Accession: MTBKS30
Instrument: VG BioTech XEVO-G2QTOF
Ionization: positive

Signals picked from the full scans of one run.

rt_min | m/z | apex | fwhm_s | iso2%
5.81 | 148.061 | 1.7e2 | 1 | -
5.81 | 190.952 | 1.2e2 | 1 | -
5.82 | 169.979 | 2.4e2 | 4 | -
5.82 | 186.951 | 1.5e2 | 1 | -
5.82 | 141.979 | 1.2e2 | 1 | -
5.82 | 441.299 | 3.3e2 | 4 | -
5.82 | 139.987 | 2.4e2 | 2 | -
5.83 | 90.505 | 1.3e2 | 2 | -
5.83 | 149.929 | 1.2e2 | 10 | -
5.84 | 195.993 | 1.2e2 | 2 | -
5.84 | 439.275 | 1.1e2 | 4 | -
5.84 | 535.243 | 1.2e2 | 2 | -
5.85 | 723.354 | 1.9e2 | 3 | -
5.85 | 680.174 | 1.6e2 | 2 | -
5.85 | 95.086 | 1.1e2 | 10 | -
5.86 | 551.222 | 2.5e2 | 7 | -
5.86 | 415.218 | 1.4e2 | 8 | -
5.88 | 612.284 | 3.2e2 | 6 | -
5.88 | 107.085 | 3.0e2 | 7 | -
5.88 | 513.199 | 2.8e2 | 6 | -
5.88 | 1037.490 | 2.7e2 | 6 | -
5.88 | 301.181 | 2.3e2 | 8 | -
5.88 | 151.074 | 1.9e2 | 8 | -
5.88 | 1055.474 | 1.9e2 | 7 | -
5.88 | 1074.529 | 1.3e2 | 4 | -
5.88 | 141.092 | 1.3e2 | 8 | -
5.88 | 630.277 | 1.3e2 | 7 | -
5.88 | 607.196 | 1.2e2 | 7 | -
5.90 | 416.232 | 2.8e2 | 7 | -
5.90 | 570.215 | 2.2e2 | 8 | -
5.90 | 584.246 | 1.3e2 | 7 | -
5.94 | 171.096 | 2.7e2 | 8 | -
5.96 | 147.930 | 1.1e2 | 6 | -
5.98 | 90.502 | 1.5e2 | 3 | -
5.98 | 148.058 | 1.4e2 | 1 | -
5.99 | 171.101 | 2.5e2 | 3 | -
5.99 | 139.110 | 1.4e2 | 3 | -
6.00 | 139.988 | 1.3e2 | 3 | -
6.01 | 153.128 | 2.2e2 | 4 | -
6.01 | 213.148 | 1.3e2 | 2 | -
6.02 | 549.208 | 1.6e2 | 2 | -
6.02 | 163.040 | 1.5e2 | 6 | -
6.02 | 281.150 | 1.5e2 | 2 | -
6.03 | 142.122 | 1.5e2 | 2 | -
6.03 | 548.329 | 3.1e2 | 2 | -
6.03 | 130.964 | 2.2e2 | 4 | -
6.03 | 154.986 | 1.5e2 | 1 | -
6.03 | 171.137 | 1.2e2 | 2 | -
6.04 | 141.983 | 1.3e2 | 5 | -
6.04 | 183.139 | 1.2e2 | 2 | -
6.05 | 299.167 | 2.3e2 | 4 | -
6.05 | 157.120 | 1.1e2 | 5 | -
6.05 | 149.930 | 1.7e2 | 2 | -
6.05 | 123.076 | 1.2e2 | 4 | -
6.05 | 190.956 | 2.2e2 | 4 | -
6.05 | 186.956 | 2.1e2 | 5 | -
6.05 | 533.216 | 2.0e2 | 3 | -
6.05 | 486.262 | 1.7e2 | 5 | -
6.05 | 155.065 | 1.4e2 | 2 | -
6.05 | 171.151 | 1.4e2 | 5 | -
6.06 | 193.124 | 3.2e2 | 2 | -
6.06 | 509.181 | 1.6e2 | 6 | -
6.06 | 102.036 | 1.4e2 | 4 | -
6.06 | 239.162 | 1.6e2 | 4 | -
6.06 | 139.988 | 1.5e2 | 4 | -
6.06 | 139.112 | 1.5e2 | 3 | -
6.09 | 90.505 | 3.1e2 | 5 | -
6.09 | 640.300 | 2.3e2 | 2 | -
6.09 | 153.131 | 1.7e2 | 3 | -
6.09 | 182.982 | 1.1e2 | 2 | -
6.10 | 184.983 | 2.4e2 | 5 | -
6.10 | 211.136 | 2.1e2 | 2 | -
6.10 | 535.235 | 1.8e2 | 1 | -
6.10 | 112.520 | 1.4e2 | 1 | -
6.10 | 130.050 | 2.0e2 | 1 | -
6.10 | 142.119 | 1.3e2 | 3 | -
6.10 | 128.951 | 2.4e2 | 3 | -
6.10 | 535.246 | 1.5e2 | 1 | -
6.11 | 135.118 | 1.4e2 | 1 | -
6.11 | 169.977 | 3.0e2 | 2 | -
6.11 | 139.113 | 1.4e2 | 1 | -
6.11 | 113.016 | 1.4e2 | 5 | -
6.11 | 229.116 | 1.3e2 | 2 | -
6.12 | 158.002 | 1.8e2 | 4 | -
6.12 | 102.033 | 1.6e2 | 3 | -
6.12 | 469.255 | 1.8e2 | 2 | -
6.12 | 111.519 | 2.2e2 | 2 | -
6.12 | 284.173 | 1.4e2 | 2 | -
6.12 | 99.080 | 1.4e2 | 2 | -
6.13 | 229.121 | 2.6e2 | 1 | -
6.13 | 111.523 | 2.5e2 | 1 | -
6.13 | 283.177 | 1.1e2 | 2 | -
6.13 | 182.986 | 1.9e2 | 3 | -
6.13 | 91.503 | 1.3e2 | 2 | -
6.14 | 183.136 | 1.5e2 | 2 | -
6.14 | 283.168 | 3.5e2 | 4 | -
6.14 | 89.507 | 1.2e2 | 3 | -
6.14 | 130.966 | 2.8e2 | 3 | -
6.14 | 139.989 | 1.8e2 | 3 | -
6.14 | 504.287 | 1.6e2 | 1 | -
6.14 | 148.060 | 1.4e2 | 8 | -
6.14 | 469.249 | 3.0e2 | 1 | -
6.14 | 171.992 | 1.8e2 | 3 | -
6.14 | 171.137 | 1.5e2 | 2 | -
6.14 | 530.319 | 1.3e2 | 2 | -
6.14 | 123.116 | 1.1e2 | 2 | -
6.15 | 169.119 | 1.7e2 | 1 | -
6.15 | 223.988 | 1.2e2 | 3 | -
6.15 | 567.232 | 1.9e2 | 1 | -
6.15 | 191.166 | 1.9e2 | 4 | -
6.15 | 239.169 | 1.5e2 | 1 | -
6.15 | 112.515 | 1.4e2 | 2 | -
6.15 | 156.990 | 1.3e2 | 5 | -
6.15 | 223.173 | 1.3e2 | 1 | -
6.15 | 186.981 | 1.2e2 | 2 | -
6.15 | 163.036 | 1.2e2 | 1 | -
6.15 | 213.150 | 2.0e2 | 1 | -
6.16 | 154.989 | 2.0e2 | 2 | -
6.16 | 295.231 | 2.4e2 | 1 | -
6.17 | 551.225 | 3.2e2 | 2 | -
6.17 | 625.215 | 1.8e2 | 2 | -
6.18 | 567.224 | 2.4e2 | 4 | -
6.18 | 112.519 | 1.4e2 | 6 | -
6.18 | 143.105 | 1.3e2 | 2 | -
6.19 | 184.987 | 2.3e2 | 2 | -
6.19 | 133.101 | 1.4e2 | 3 | -
6.19 | 549.219 | 2.8e2 | 2 | -
6.19 | 568.227 | 1.3e2 | 2 | -
6.20 | 169.126 | 1.5e2 | 3 | -
6.20 | 570.254 | 2.4e2 | 3 | -
6.20 | 517.234 | 2.2e2 | 3 | -
6.20 | 184.984 | 2.5e2 | 4 | -
6.20 | 533.229 | 1.9e2 | 2 | -
6.20 | 163.039 | 1.2e2 | 6 | -
6.21 | 552.248 | 1.6e2 | 3 | -
6.21 | 102.033 | 1.5e2 | 3 | -
6.21 | 158.006 | 1.3e2 | 1 | -
6.21 | 199.990 | 1.2e2 | 2 | -
6.22 | 517.219 | 2.5e2 | 2 | -
6.22 | 186.957 | 2.4e2 | 9 | -
6.22 | 125.099 | 2.3e2 | 1 | -
6.22 | 548.323 | 1.1e2 | 1 | -
6.22 | 171.145 | 1.7e2 | 11 | -
6.22 | 536.250 | 1.2e2 | 2 | -
6.23 | 171.134 | 1.2e2 | 2 | -
6.23 | 126.099 | 1.2e2 | 2 | -
6.24 | 607.204 | 3.4e2 | 3 | -
6.24 | 169.123 | 2.2e2 | 4 | -
6.24 | 570.239 | 1.2e2 | 2 | -
6.24 | 417.239 | 2.0e2 | 3 | -
6.24 | 188.959 | 1.2e2 | 5 | -
6.27 | 453.262 | 2.8e2 | 3 | -
6.27 | 1137.477 | 2.6e2 | 4 | -
6.27 | 1057.522 | 2.4e2 | 3 | -
6.27 | 515.208 | 2.0e2 | 3 | -
6.27 | 472.273 | 1.7e2 | 3 | -
6.27 | 614.298 | 1.4e2 | 3 | -
6.27 | 586.273 | 2.5e2 | 3 | -
6.27 | 553.248 | 1.4e2 | 5 | -
6.27 | 600.301 | 1.4e2 | 2 | -
6.28 | 596.320 | 2.1e2 | 2 | -
6.28 | 295.229 | 1.6e2 | 4 | -
6.28 | 158.002 | 1.5e2 | 4 | -
6.28 | 1137.435 | 1.2e2 | 4 | -
6.29 | 295.222 | 1.2e2 | 6 | -
6.30 | 171.097 | 1.2e2 | 2 | -
6.30 | 600.291 | 2.4e2 | 3 | -
6.31 | 553.229 | 2.0e2 | 1 | -
6.31 | 139.987 | 1.7e2 | 3 | -
6.32 | 130.965 | 2.8e2 | 2 | -
6.32 | 123.083 | 1.8e2 | 2 | -
6.32 | 169.981 | 1.6e2 | 2 | -
6.32 | 130.050 | 1.6e2 | 4 | -
6.32 | 453.267 | 1.2e2 | 3 | -
6.32 | 163.036 | 1.1e2 | 3 | -
6.32 | 171.138 | 1.7e2 | 2 | -
6.32 | 90.504 | 1.5e2 | 2 | -
6.32 | 184.988 | 1.5e2 | 2 | -
6.33 | 125.098 | 2.1e2 | 2 | -
6.33 | 171.993 | 1.7e2 | 3 | -
6.33 | 128.952 | 1.9e2 | 5 | -
6.33 | 183.138 | 1.2e2 | 1 | -
6.33 | 453.262 | 2.5e2 | 3 | -
6.33 | 596.310 | 1.6e2 | 2 | -
6.33 | 267.182 | 1.2e2 | 3 | -
6.34 | 158.003 | 1.5e2 | 4 | -
6.34 | 133.101 | 1.4e2 | 2 | -
6.34 | 112.518 | 1.2e2 | 2 | -
6.34 | 171.145 | 1.2e2 | 2 | -
6.34 | 596.339 | 1.1e2 | 1 | -
6.35 | 149.933 | 1.4e2 | 2 | -
6.35 | 141.958 | 1.3e2 | 1 | -
6.35 | 551.227 | 1.3e2 | 3 | -
6.35 | 111.522 | 2.9e2 | 2 | -
6.35 | 91.503 | 1.2e2 | 3 | -
6.36 | 147.929 | 2.1e2 | 3 | -
6.36 | 435.256 | 1.5e2 | 2 | -
6.36 | 225.181 | 1.5e2 | 2 | -
6.36 | 223.990 | 1.3e2 | 1 | -
6.36 | 154.988 | 1.2e2 | 3 | -
